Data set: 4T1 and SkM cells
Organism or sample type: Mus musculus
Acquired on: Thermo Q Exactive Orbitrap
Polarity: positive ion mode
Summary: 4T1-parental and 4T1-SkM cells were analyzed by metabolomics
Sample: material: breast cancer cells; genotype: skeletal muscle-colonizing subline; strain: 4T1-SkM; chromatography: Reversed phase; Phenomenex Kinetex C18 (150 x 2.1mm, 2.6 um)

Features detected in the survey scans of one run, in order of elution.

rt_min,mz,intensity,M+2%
4.70,143.011,1.9e4,-
4.71,172.996,2.5e4,-
4.71,123.049,2.0e5,-
4.71,241.998,2.3e4,-
4.72,100.033,2.0e5,-
4.72,229.907,2.1e4,-
4.73,93.015,2.6e4,-
4.73,124.978,2.2e4,-
4.73,163.940,3.4e4,-
4.73,224.988,3.0e4,-
4.73,90.020,2.6e4,-
4.73,130.509,2.2e4,-
4.73,83.038,2.0e4,-
4.74,90.008,4.3e4,-
4.74,214.090,2.5e4,-
4.74,341.003,2.1e4,-
4.74,141.055,1.7e4,-
4.75,113.529,2.3e4,-
4.75,174.995,2.1e4,-
4.75,239.935,2.0e4,-
4.76,133.105,2.5e4,-
4.76,172.133,2.3e4,-
4.76,197.117,2.2e4,-
4.77,115.957,2.1e4,-
4.77,173.978,1.8e4,-
4.77,209.153,2.4e4,-
4.78,107.085,2.7e4,-
4.78,289.927,2.5e4,-
4.78,114.026,2.2e4,-
4.78,83.536,2.0e4,-
4.79,150.027,2.4e4,-
4.79,111.080,2.3e4,-
4.80,170.117,1.6e4,-
4.81,196.993,3.4e4,-
4.81,90.008,2.7e4,-
4.81,152.947,2.6e4,-
4.81,126.091,2.1e4,-
4.81,173.024,2.1e4,-
4.81,158.981,2.1e4,-
4.81,128.971,2.0e4,-
